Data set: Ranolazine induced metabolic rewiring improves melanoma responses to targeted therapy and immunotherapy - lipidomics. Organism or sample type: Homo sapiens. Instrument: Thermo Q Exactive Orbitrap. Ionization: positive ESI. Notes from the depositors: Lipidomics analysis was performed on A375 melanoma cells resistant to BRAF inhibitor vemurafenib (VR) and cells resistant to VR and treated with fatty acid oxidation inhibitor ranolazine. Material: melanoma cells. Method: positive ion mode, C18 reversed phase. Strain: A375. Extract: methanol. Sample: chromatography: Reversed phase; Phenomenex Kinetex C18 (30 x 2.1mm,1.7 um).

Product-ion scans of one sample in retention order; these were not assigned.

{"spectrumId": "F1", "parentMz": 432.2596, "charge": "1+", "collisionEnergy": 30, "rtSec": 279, "Mz": [69.995,88.113,92.103,171.969,244.054,309.077], "abundance": [16.5,100.0,35.9,20.5,21.0,22.7]}

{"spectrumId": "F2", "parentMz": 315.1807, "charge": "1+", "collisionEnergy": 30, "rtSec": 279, "Mz": [85.040,88.113,107.849,111.045,113.016,121.890,161.936], "abundance": [66.7,100.0,73.3,67.6,75.0,64.2,64.4]}

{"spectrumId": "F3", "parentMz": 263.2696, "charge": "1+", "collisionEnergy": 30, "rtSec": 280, "Mz": [86.097,118.123,132.138,146.154], "abundance": [4.1,2.2,100.0,8.9]}

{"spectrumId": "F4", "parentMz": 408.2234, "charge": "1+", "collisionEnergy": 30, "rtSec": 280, "Mz": [114.911,149.991,189.888,256.208], "abundance": [78.5,81.2,100.0,75.0]}

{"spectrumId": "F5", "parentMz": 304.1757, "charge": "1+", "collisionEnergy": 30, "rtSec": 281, "Mz": [56.893,92.102,111.081,127.042,127.075,146.073,275.896], "abundance": [74.4,100.0,84.9,75.6,79.3,72.8,80.7]}

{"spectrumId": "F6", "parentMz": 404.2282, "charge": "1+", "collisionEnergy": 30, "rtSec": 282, "Mz": [88.113,92.103,140.029,165.844,186.807,226.167,247.189], "abundance": [54.8,100.0,20.3,22.3,25.4,22.6,23.6]}

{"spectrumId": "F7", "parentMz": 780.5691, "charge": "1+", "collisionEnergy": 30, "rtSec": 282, "Mz": [92.100,92.105,118.123,181.181,255.249,590.368], "abundance": [26.0,33.5,100.0,16.6,17.1,17.6]}

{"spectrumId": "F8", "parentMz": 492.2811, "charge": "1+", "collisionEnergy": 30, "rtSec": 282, "Mz": [66.962,88.113,92.101,92.106,213.864,251.248,307.958], "abundance": [22.5,100.0,31.9,27.3,29.7,28.1,28.0]}

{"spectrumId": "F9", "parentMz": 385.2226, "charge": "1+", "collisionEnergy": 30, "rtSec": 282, "Mz": [88.113,97.065,97.940,194.974,349.716], "abundance": [100.0,87.5,76.7,91.8,98.5]}

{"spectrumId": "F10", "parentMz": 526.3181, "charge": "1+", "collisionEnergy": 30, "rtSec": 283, "Mz": [88.113,92.104,102.128,135.081,209.116,255.309,350.758], "abundance": [100.0,49.3,47.5,58.2,51.5,29.9,32.2]}

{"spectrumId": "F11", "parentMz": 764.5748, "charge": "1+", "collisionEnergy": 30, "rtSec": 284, "Mz": [81.996,92.103,102.128,141.928,253.106,274.923,656.247], "abundance": [9.9,19.5,100.0,10.5,10.9,11.7,12.3]}

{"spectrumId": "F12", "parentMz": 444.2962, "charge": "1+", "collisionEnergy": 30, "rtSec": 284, "Mz": [88.113,92.102,102.128,231.117], "abundance": [100.0,53.4,18.6,22.3]}

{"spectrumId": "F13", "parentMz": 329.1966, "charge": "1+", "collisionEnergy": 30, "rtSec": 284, "Mz": [62.002,62.962,84.075,98.985,102.128,109.844,113.090,135.081], "abundance": [65.0,73.0,85.8,100.0,95.9,74.1,81.5,90.8]}

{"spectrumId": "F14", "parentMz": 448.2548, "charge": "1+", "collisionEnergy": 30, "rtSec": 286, "Mz": [77.948,88.113,92.103,151.173,197.975,355.883], "abundance": [20.4,100.0,33.2,20.1,19.4,22.0]}

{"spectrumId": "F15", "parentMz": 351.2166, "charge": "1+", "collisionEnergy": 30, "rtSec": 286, "Mz": [52.995,59.047,59.051,200.867,234.824,278.737], "abundance": [62.1,68.8,59.1,80.5,74.9,100.0]}

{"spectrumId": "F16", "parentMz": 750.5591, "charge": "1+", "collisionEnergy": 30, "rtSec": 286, "Mz": [88.113,92.099,92.104,109.063,163.161,349.131,662.019], "abundance": [100.0,12.9,13.9,13.8,12.4,13.7,16.0]}

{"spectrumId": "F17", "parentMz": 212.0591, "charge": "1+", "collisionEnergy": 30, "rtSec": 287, "Mz": [56.045,69.100,90.925,100.076,195.057,212.059], "abundance": [7.4,8.3,9.2,26.7,14.7,100.0]}

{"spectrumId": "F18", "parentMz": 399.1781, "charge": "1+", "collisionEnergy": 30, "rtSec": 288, "Mz": [59.061,92.102,92.995,399.177], "abundance": [92.1,54.0,43.9,100.0]}

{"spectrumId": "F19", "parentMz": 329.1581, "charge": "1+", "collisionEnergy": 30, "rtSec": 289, "Mz": [92.102,98.985,119.868,178.108,185.843,294.023], "abundance": [80.2,100.0,64.6,72.4,82.9,83.6]}

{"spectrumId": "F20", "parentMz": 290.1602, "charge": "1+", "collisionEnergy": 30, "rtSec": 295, "Mz": [65.894,92.102,92.107,169.086,173.114], "abundance": [41.1,80.0,49.5,100.0,46.2]}

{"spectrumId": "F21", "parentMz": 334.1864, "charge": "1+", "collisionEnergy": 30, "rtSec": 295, "Mz": [55.454,56.403,157.727], "abundance": [78.1,95.1,100.0]}

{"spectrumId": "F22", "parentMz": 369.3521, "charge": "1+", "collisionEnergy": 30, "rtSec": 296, "Mz": [92.102,205.164,230.958,261.857,294.739], "abundance": [100.0,53.9,60.4,61.3,57.3]}

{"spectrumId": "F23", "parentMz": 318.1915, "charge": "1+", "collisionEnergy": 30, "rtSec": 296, "Mz": [75.743,85.033,92.101,137.275,148.388,163.323,198.756,227.930], "abundance": [77.7,76.2,91.1,99.5,80.4,100.0,90.5,84.3]}

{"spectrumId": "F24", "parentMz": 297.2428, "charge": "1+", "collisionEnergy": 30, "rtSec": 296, "Mz": [51.430,63.847,69.397,79.362,93.418,94.760,117.437,124.575,124.774,137.756,256.263,271.721], "abundance": [71.7,64.9,83.6,67.2,87.4,100.0,80.7,85.3,88.2,80.5,92.8,78.3]}

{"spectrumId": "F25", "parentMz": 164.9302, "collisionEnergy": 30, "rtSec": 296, "Mz": [62.983,67.055,93.070,109.102,118.859,123.081,137.853,164.931], "abundance": [24.5,12.6,11.8,21.5,9.5,32.3,9.4,100.0]}

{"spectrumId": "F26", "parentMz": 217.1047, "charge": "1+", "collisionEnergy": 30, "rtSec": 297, "Mz": [111.045,120.162,155.071,173.081,217.105], "abundance": [20.9,4.8,22.1,21.6,100.0]}

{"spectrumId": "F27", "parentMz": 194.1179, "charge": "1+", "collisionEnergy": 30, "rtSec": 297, "Mz": [53.942,55.039,58.066,83.024,104.864,135.045,194.117], "abundance": [9.6,8.4,13.8,9.5,9.4,28.7,100.0]}

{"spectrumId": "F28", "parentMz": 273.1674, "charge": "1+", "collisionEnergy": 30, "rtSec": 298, "Mz": [50.547,53.139,61.460,70.737,75.281,87.271,124.095,273.166], "abundance": [14.8,13.2,15.2,14.0,14.9,17.8,15.3,100.0]}

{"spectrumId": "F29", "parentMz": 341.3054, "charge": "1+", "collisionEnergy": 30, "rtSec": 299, "Mz": [55.055,57.035,57.071,67.055,69.071,71.086,81.071,83.086,85.102,92.104,95.086,97.102,109.102,341.305], "abundance": [11.4,21.5,62.6,15.5,16.6,74.8,22.7,21.5,48.9,19.1,47.9,22.0,30.5,100.0]}
